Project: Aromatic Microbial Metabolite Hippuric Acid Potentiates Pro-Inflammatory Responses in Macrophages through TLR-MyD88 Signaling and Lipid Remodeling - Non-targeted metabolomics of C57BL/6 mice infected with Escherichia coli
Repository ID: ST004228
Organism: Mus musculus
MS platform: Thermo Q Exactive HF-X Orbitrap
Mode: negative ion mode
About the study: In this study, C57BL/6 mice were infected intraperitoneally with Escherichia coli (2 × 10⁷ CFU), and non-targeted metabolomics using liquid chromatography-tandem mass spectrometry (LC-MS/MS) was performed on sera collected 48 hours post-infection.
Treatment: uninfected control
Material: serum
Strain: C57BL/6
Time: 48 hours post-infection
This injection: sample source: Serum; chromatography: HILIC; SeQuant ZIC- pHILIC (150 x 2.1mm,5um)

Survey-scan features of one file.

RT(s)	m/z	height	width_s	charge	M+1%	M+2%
242	149.045	1.2e6	20	-	-	-
242	129.056	4.2e5	63	-	-	-
242	198.954	2.7e5	18	-	-	-
243	112.985	2.8e6	6	-	-	-
243	171.103	3.8e5	182	-	-	-
244	93.001	5.5e5	194	-	-	-
244	122.976	3.9e5	47	-	-	-
244	235.082	3.2e5	29	-	-	-
244	169.018	2.9e5	11	-	-	-
245	89.031	1.4e6	3	-	-	-
245	89.041	4.7e5	10	-	-	-
245	202.072	4.4e5	19	-	-	-
246	89.018	1.1e6	19	-	-	-
246	89.029	1.0e6	4	-	-	-
246	89.040	4.2e5	4	-	-	-
246	135.945	2.7e5	117	-	-	-
246	102.064	2.3e5	13	-	-	-
247	111.045	5.8e5	16	-	-	-
247	197.032	2.7e5	8	-	-	-
247	278.225	2.3e5	6	-	-	-
248	112.052	4.4e6	7	-	-	-
248	112.986	2.8e6	9	-	-	-
248	87.045	2.6e6	12	-	-	-
248	89.031	1.2e6	10	-	-	-
250	91.040	2.3e6	4	-	-	-
250	179.108	2.7e5	13	-	-	-
250	219.107	2.3e5	19	-	-	-
251	76.970	8.1e5	7	-	-	-
252	233.155	3.6e5	515	-	-	-
252	341.088	3.4e5	16	-	-	-
253	157.123	3.1e6	7	-	-	-
253	253.217	1.3e6	18	1	22	-
253	327.233	1.1e6	16	1	25	-
253	152.002	9.4e5	24	-	-	-
253	303.233	7.1e5	17	1	21	-
253	277.217	7.0e5	15	1	13	-
253	228.205	4.9e5	28	-	-	-
253	319.228	3.5e5	19	-	-	-
254	143.108	3.4e6	8	-	-	-
254	138.020	3.1e6	6	-	-	-
254	269.067	1.0e6	25	-	-	-
255	76.970	8.1e5	13	-	-	-
255	171.066	2.4e5	34	-	-	-
256	116.035	2.1e6	7	1	7	-
257	135.066	2.8e6	4	-	-	-
260	89.031	1.2e6	6	-	-	-
260	166.018	7.5e5	20	-	-	-
261	138.020	3.1e6	6	-	-	-
261	188.061	6.5e5	18	-	-	-
261	818.557	3.6e5	17	1	50	-
262	189.058	3.1e6	19	1	6	-
262	249.007	5.8e5	18	-	-	-
262	89.040	3.6e5	7	-	-	-
262	321.044	3.2e5	13	-	-	-
262	169.087	2.5e5	193	-	-	-
263	112.986	2.9e6	16	-	-	-
263	121.029	2.6e6	13	-	-	-
263	91.029	2.3e6	11	-	-	-
263	187.007	1.3e6	16	1	10	-
263	172.958	8.9e5	4	-	-	-
263	74.025	2.5e5	24	-	-	-
264	219.175	4.5e6	34	-	-	-
264	143.108	3.5e6	10	-	-	-
264	116.035	3.2e6	9	-	-	-
264	71.014	1.0e6	25	-	-	-
264	72.993	3.6e5	24	-	-	-
265	138.020	3.2e6	4	-	-	-
266	86.000	3.5e5	98	-	-	-
269	143.108	3.4e6	9	-	-	-
269	121.029	2.9e6	24	-	-	-
269	500.279	4.8e5	21	-	-	-
269	157.087	2.9e5	178	-	-	-
270	138.020	3.3e6	9	-	-	-
270	87.045	3.1e6	25	-	-	-
270	524.279	5.8e5	16	1	34	-
270	335.079	2.4e5	24	-	-	-
271	191.020	3.4e6	24	-	-	-
271	91.029	1.8e6	6	-	-	-
271	279.126	6.4e5	13	1	12	-
272	91.022	4.2e6	7	-	-	-
272	172.991	9.9e5	15	1	9	-
272	239.040	7.8e5	22	-	-	-
272	463.283	3.6e5	24	-	-	-
273	111.020	4.1e6	7	-	-	-
273	243.062	3.6e6	6	-	-	-
273	129.019	2.7e6	43	-	-	-
273	233.084	1.4e6	22	-	-	-
273	89.018	1.1e6	8	-	-	-
273	181.051	6.6e5	24	-	-	-
273	522.357	3.3e5	17	-	-	-
273	232.087	3.3e5	20	-	-	-
273	606.343	2.8e5	25	-	-	-
273	391.286	2.7e5	19	1	42	-
274	186.046	3.8e6	4	-	-	-
274	221.012	1.3e6	4	-	-	-
274	628.327	7.2e5	17	-	-	-
274	434.240	5.8e5	17	-	-	-
274	457.236	5.1e5	18	1	37	-
274	481.236	3.9e5	18	1	38	-
274	461.268	3.4e5	19	-	-	-
274	476.279	3.2e5	15	-	-	-
275	459.252	7.9e5	20	1	40	-
275	438.271	2.9e5	33	-	-	-
275	69.035	2.3e5	18	-	-	-
276	583.346	4.2e5	21	-	-	-
276	164.058	2.5e5	19	-	-	-
278	91.022	4.3e6	26	-	-	-
278	143.108	3.4e6	8	-	-	-
278	87.045	3.0e6	16	-	-	-
278	433.236	2.2e6	22	-	-	-
278	142.992	8.0e5	26	-	-	-
278	89.029	5.2e5	17	-	-	-
278	107.050	3.1e5	70	-	-	-
278	605.330	2.9e5	21	-	-	-
278	495.329	2.7e5	12	-	-	-
278	520.341	2.4e5	20	-	-	-
279	89.031	1.0e6	17	-	-	-
279	89.009	3.7e5	24	-	-	-
279	78.959	3.3e5	17	-	-	-
280	94.038	4.1e5	183	-	-	-
280	488.279	2.9e5	15	-	-	-
281	306.058	1.2e6	17	-	-	-
281	151.040	5.0e5	93	-	-	-
281	279.039	4.4e5	18	-	-	-
281	137.987	3.2e5	42	-	-	-
281	558.332	2.8e5	25	-	-	-
281	468.250	2.6e5	19	1	41	-
282	112.986	2.9e6	18	-	-	-
282	115.076	2.9e6	36	-	-	-
282	436.255	4.4e5	21	-	-	-
282	387.122	2.9e5	19	1	28	-
283	75.009	4.2e6	22	-	-	-
283	237.092	1.2e6	46	-	-	-
283	399.079	2.9e5	16	-	-	-
283	435.089	2.4e5	11	-	-	-
283	443.075	2.3e5	20	-	-	-
283	122.033	2.3e5	185	-	-	-
284	196.025	3.4e5	91	-	-	-
285	155.010	3.6e6	15	-	-	-
285	101.061	2.4e6	15	-	-	-
285	73.029	1.6e6	26	-	-	-
287	495.118	8.9e5	18	1	22	-
287	373.108	4.6e5	20	1	13	-
288	76.970	9.2e5	38	-	-	-
288	341.080	5.3e5	19	1	20	-
288	454.151	4.2e5	20	-	-	-
289	143.108	3.4e6	8	-	-	-
289	129.019	2.8e6	11	-	-	-
289	110.025	3.8e5	25	-	-	-
289	89.009	2.3e5	11	-	-	-
290	138.020	3.1e6	7	-	-	-
290	372.105	3.0e6	20	-	-	-
290	369.061	2.7e6	17	-	-	-
290	245.078	1.6e6	24	1	14	-
290	193.072	5.3e5	8	-	-	-
291	135.031	2.5e6	4	-	-	-
291	79.957	4.1e5	11	-	-	-
292	121.025	4.2e5	20	-	-	-
292	192.023	2.6e5	55	-	-	-
292	128.032	2.3e5	7	-	-	-
293	112.985	3.1e6	7	1	3	-
293	152.035	4.7e5	166	-	-	-
293	370.064	2.9e5	18	-	-	-
294	138.020	3.5e6	9	-	-	-
294	112.986	3.4e6	13	1	3	-
294	192.067	4.4e5	15	-	-	-
294	371.076	2.7e5	12	-	-	-
296	155.010	4.1e6	16	1	4	-
296	157.123	3.3e6	17	-	-	-
296	85.030	1.1e6	15	-	-	-
296	134.049	4.8e5	28	-	-	-
296	144.111	3.2e5	194	-	-	-
296	425.014	2.7e5	26	-	-	-
297	191.020	3.8e6	34	-	-	-
297	87.045	2.7e6	11	-	-	-
297	126.987	1.0e6	35	-	-	-
297	116.928	8.2e5	33	-	-	-
297	79.957	3.7e5	11	-	-	-
297	126.020	3.2e5	51	-	-	-
297	205.160	2.5e5	134	-	-	-
300	217.052	3.4e5	18	-	-	-
301	128.032	2.6e5	24	-	-	-
302	112.986	3.4e6	33	-	-	-
302	119.035	2.3e6	24	1	5	-
302	157.013	3.5e5	21	-	-	-
302	89.032	3.1e5	13	-	-	-
303	91.022	3.8e6	4	1	6	-
303	164.072	2.5e6	6	-	-	-
303	144.030	7.3e5	52	-	-	-
303	294.993	5.7e5	58	-	-	-
303	125.995	4.7e5	33	-	-	-
303	136.034	4.6e5	20	-	-	-
303	279.060	2.5e5	31	-	-	-
305	91.040	1.2e6	16	-	-	-
305	184.071	1.1e6	16	-	-	-
305	346.119	3.8e5	18	-	-	-
306	121.029	2.8e6	33	-	-	-
306	187.042	2.8e6	4	-	-	-
306	84.009	1.3e6	11	-	-	-
306	186.046	7.2e5	4	-	-	-
306	135.971	5.1e5	119	-	-	-
306	178.051	3.3e5	15	-	-	-
306	286.056	2.6e5	22	-	-	-
306	336.079	2.3e5	30	-	-	-
307	115.076	3.0e6	25	-	-	-
307	265.148	4.1e5	109	-	-	-
308	193.072	2.8e6	19	-	-	-
308	76.970	8.8e5	25	-	-	-
308	249.008	5.4e5	26	1	11	-
308	79.957	3.2e5	15	-	-	-
309	90.028	2.5e6	11	-	-	-
309	174.099	8.4e5	6	-	-	-
310	138.020	3.3e6	10	-	-	-
310	146.046	1.7e6	9	-	-	-
312	101.061	2.6e6	16	-	-	-
312	163.113	1.1e6	160	1	11	-
312	134.049	4.0e5	7	-	-	-
316	219.175	4.5e6	35	-	-	-
316	146.046	2.2e6	6	-	-	-
316	187.042	1.4e6	5	-	-	-
316	85.030	1.1e6	12	-	-	-
316	556.326	5.3e5	5	-	-	-
316	247.063	4.3e5	15	-	-	-
316	213.015	3.5e5	9	-	-	-
316	409.236	3.4e5	5	-	-	-
316	580.327	3.2e5	3	-	-	-
316	186.046	2.7e5	5	-	-	-
317	129.019	2.5e6	4	-	-	-
317	101.061	2.4e6	3	-	-	-
320	87.045	2.9e6	24	-	-	-
320	146.046	2.5e6	16	-	-	-
320	325.184	5.0e5	122	-	-	-
321	115.076	2.9e6	17	-	-	-
321	84.009	1.4e6	17	1	4	-
321	239.140	6.4e5	184	-	-	-
321	339.123	4.2e5	52	-	-	-
323	237.125	3.2e6	168	-	-	-
323	171.139	1.7e6	30	1	13	-
323	129.039	1.4e6	8	-	-	-
323	307.084	7.8e5	13	1	11	-
323	134.049	4.5e5	18	-	-	-
323	128.038	2.3e5	15	-	-	-
325	143.108	3.3e6	16	-	-	-
325	131.035	7.3e5	28	-	-	-
326	138.020	3.4e6	12	-	-	-
326	213.006	2.5e5	12	-	-	-
327	87.045	2.7e6	41	-	-	-
328	129.039	1.5e6	16	-	-	-
328	150.017	2.5e5	38	-	-	-
329	129.019	2.7e6	61	-	-	-
329	147.045	1.4e6	21	-	-	-
330	164.075	3.5e5	19	-	-	-
332	157.123	3.5e6	16	-	-	-
332	119.035	1.9e6	25	-	-	-
332	84.009	1.5e6	6	-	-	-
332	173.096	6.8e5	23	-	-	-
333	91.022	4.0e6	18	-	-	-
333	191.020	2.8e6	21	-	-	-
333	101.061	2.4e6	28	-	-	-
333	189.041	1.8e6	43	1	8	-
333	76.970	8.0e5	7	-	-	-
333	170.997	7.8e5	67	-	-	-
333	302.001	2.9e5	30	-	-	-
333	194.906	2.5e5	38	-	-	-
334	134.049	2.6e5	10	-	-	-
336	143.108	3.2e6	28	-	-	-
336	87.009	1.6e6	6	1	4	2
336	84.009	1.4e6	5	-	-	-
336	80.917	4.0e5	5	-	-	-
337	187.072	1.5e6	47	-	-	-
338	196.073	6.7e5	44	1	10	-
338	110.036	4.1e5	18	-	-	-
338	372.971	3.3e5	30	-	-	-
338	213.015	2.8e5	43	-	-	-
338	139.051	2.8e5	43	-	-	-
338	336.899	2.4e5	26	1	32	-
339	112.986	2.1e6	5	-	-	-
339	87.009	1.8e6	6	1	3	2
339	258.921	3.4e5	55	-	-	-
341	85.030	8.5e5	6	-	-	-
341	226.083	7.5e5	17	-	-	-
342	169.098	1.0e6	50	-	-	-
342	172.958	4.5e5	26	-	-	-
342	247.063	3.6e5	5	-	-	-
342	187.042	2.9e5	5	-	-	-
342	556.326	2.9e5	6	1	29	-
343	91.022	4.0e6	23	-	-	-
343	409.236	2.5e5	14	-	-	-
345	130.087	1.4e6	5	-	-	-
345	129.092	1.4e6	109	-	-	-
345	322.989	5.3e5	23	1	11	99
345	168.050	5.1e5	182	-	-	-
346	84.009	1.5e6	16	-	-	-
346	102.056	7.4e5	102	-	-	-
346	198.954	2.7e5	87	-	-	-
348	221.067	3.7e5	51	-	-	-
351	73.029	1.4e6	12	-	-	-
351	556.326	5.5e5	7	-	-	-
351	212.002	4.5e5	10	-	-	-
351	409.236	3.9e5	5	-	-	-
351	187.042	3.0e5	6	-	-	-
351	580.326	3.0e5	6	-	-	-
351	584.358	2.9e5	5	-	-	-
351	433.236	2.5e5	14	-	-	-
351	435.252	2.3e5	8	-	-	-
352	137.104	7.1e5	6	-	-	-
354	121.029	2.7e6	12	-	-	-
354	171.139	1.6e6	48	-	-	-
355	101.061	2.4e6	17	-	-	-
359	138.020	3.5e6	34	-	-	-
359	157.123	3.2e6	28	-	-	-
359	167.852	3.1e5	44	-	-	-
360	137.104	4.6e6	7	-	-	-
361	84.009	1.5e6	12	-	-	-
362	252.935	1.1e6	39	1	7	96
362	202.109	1.1e6	20	1	17	-
362	204.088	4.8e5	22	-	-	-
362	266.999	4.4e5	24	-	-	-
362	130.084	3.6e5	9	-	-	-
363	116.072	4.7e6	21	-	-	-
363	143.108	3.3e6	26	-	-	-
363	264.109	1.1e6	21	1	11	-
363	160.098	5.8e5	20	1	7	-
363	197.996	3.8e5	20	-	-	-
364	157.123	3.2e6	6	-	-	-
364	121.029	2.6e6	16	-	-	-
364	169.098	9.5e5	110	-	-	-
364	158.119	5.5e5	19	1	9	-
364	195.998	3.7e5	20	-	-	-
365	102.056	9.2e5	54	-	-	-
365	212.002	4.1e5	6	-	-	-
365	187.042	3.1e5	6	-	-	-
365	556.326	2.7e5	10	-	-	-
365	130.099	2.3e5	10	-	-	-
366	91.022	3.8e6	8	-	-	-
366	136.101	2.6e5	30	-	-	-
368	131.091	4.4e6	7	1	5	3
368	121.051	4.3e5	16	-	-	-
368	268.997	4.3e5	22	1	12	-
370	131.091	4.4e6	27	-	-	-
371	157.123	3.1e6	10	-	-	-
371	84.009	1.5e6	7	-	-	-
371	363.959	4.8e5	16	-	-	-
372	91.022	3.6e6	7	-	-	-
372	101.061	2.3e6	8	-	-	-
372	76.970	8.7e5	29	-	-	-
372	271.960	2.9e5	31	-	-	-
372	180.842	2.7e5	31	-	-	-
372	269.962	2.3e5	35	-	-	-
373	270.928	3.1e5	26	-	-	-
373	273.947	2.6e5	34	-	-	-
374	292.005	5.0e5	29	-	-	-
375	152.996	2.4e6	6	-	-	-
375	101.061	2.2e6	26	-	-	-
375	84.009	1.6e6	4	-	-	-
377	191.020	2.3e6	7	-	-	-
377	163.061	1.9e6	4	-	-	-
377	206.046	1.4e6	44	-	-	-
377	285.972	7.0e5	22	1	14	110
377	189.004	4.5e5	27	-	-	-
377	182.825	4.4e5	16	-	-	-
378	270.946	3.9e6	33	1	7	99
378	87.045	1.8e6	4	-	-	-
378	290.007	5.7e5	24	1	10	-
378	268.930	3.0e5	22	-	-	-
378	178.844	2.6e5	30	-	-	-
379	152.996	3.0e6	11	-	-	-
379	191.020	2.6e6	9	-	-	-
379	267.074	1.7e6	16	1	11	-
380	138.020	3.2e6	8	-	-	-
380	169.850	3.8e5	45	-	-	-
381	84.009	1.5e6	8	-	-	-
381	151.022	3.0e5	15	-	-	-
382	121.029	2.5e6	19	-	-	-
385	305.029	2.9e5	29	-	-	-
387	138.020	3.2e6	8	-	-	-
387	148.044	1.1e6	4	-	-	-
387	96.970	8.8e5	134	-	-	-
387	96.977	5.6e5	173	-	-	-
387	303.060	3.7e5	13	-	-	-
387	362.114	3.7e5	16	-	-	-
387	130.090	3.5e5	12	-	-	-
388	199.038	2.4e6	6	-	-	-
388	87.045	2.0e6	10	-	-	-
388	163.057	3.5e5	8	-	-	-
388	325.042	2.4e5	13	-	-	-
388	211.061	2.4e5	11	-	-	-
389	152.023	7.8e5	25	-	-	-
389	108.020	4.6e5	21	-	-	-
389	163.065	2.7e5	12	-	-	-
390	91.022	3.4e6	10	-	-	-
390	115.076	2.3e6	6	-	-	-
390	327.130	4.8e5	9	-	-	-
390	223.028	2.6e5	18	-	-	-
390	423.130	2.5e5	10	1	28	-
390	363.074	2.4e5	13	-	-	-
391	129.019	2.7e6	7	-	-	-
391	128.035	1.8e6	18	-	-	-
391	113.024	6.5e5	15	-	-	-
391	345.012	4.3e5	19	-	-	-
